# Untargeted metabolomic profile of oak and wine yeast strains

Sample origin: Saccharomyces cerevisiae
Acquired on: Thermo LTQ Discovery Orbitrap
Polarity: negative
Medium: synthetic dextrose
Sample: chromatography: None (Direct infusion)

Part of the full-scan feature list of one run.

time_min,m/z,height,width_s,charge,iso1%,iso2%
0.04,72.885,5.8e4,21,-,-,-
0.05,656.143,3.7e5,3,-,-,-
0.05,119.108,3.0e4,2,-,-,-
0.05,655.963,2.4e5,8,-,-,-
0.05,655.475,4.3e4,3,-,-,-
0.06,164.021,6.7e4,8,-,-,-
0.06,164.132,5.8e4,2,-,-,-
0.06,164.119,5.0e4,5,-,-,-
0.07,679.523,5.4e4,6,-,-,-
0.08,656.113,3.9e5,5,-,-,-
0.08,465.304,3.1e5,4,1,30,-
0.08,655.807,3.0e5,4,1,32,-
0.08,655.683,1.1e5,2,-,-,-
0.09,656.090,3.9e5,4,-,-,-
0.09,656.189,3.5e5,5,-,-,-
0.09,338.989,1.1e5,3,-,-,-
0.09,306.076,1.0e5,3,-,-,-
0.09,217.012,3.2e4,2,-,-,-
0.10,656.520,1.5e5,5,-,-,-
0.10,241.217,1.0e5,9,-,-,-
0.10,164.044,9.7e4,4,-,-,-
0.10,178.963,5.1e4,3,-,-,-
0.10,561.488,4.1e4,9,-,-,-
0.10,164.147,3.5e4,5,-,-,-
0.10,570.990,2.5e4,4,-,-,-
0.10,279.233,2.8e5,8,1,24,-
0.10,330.850,1.9e5,6,-,-,-
0.10,164.026,1.2e5,5,-,-,-
0.10,72.903,8.7e4,5,-,-,-
0.10,299.259,8.3e4,10,-,-,-
0.10,421.226,7.5e4,11,-,-,-
0.10,367.358,6.1e4,12,-,-,-
0.10,429.374,5.5e4,13,-,-,-
0.10,775.463,3.9e4,7,-,-,-
0.10,447.134,3.8e4,6,-,-,-
0.10,314.877,3.1e4,4,-,-,-
0.11,96.960,8.3e6,4,-,-,-
0.11,281.248,4.1e6,9,1,17,-
0.11,352.833,1.4e5,7,-,-,-
0.11,656.627,1.0e5,2,-,-,-
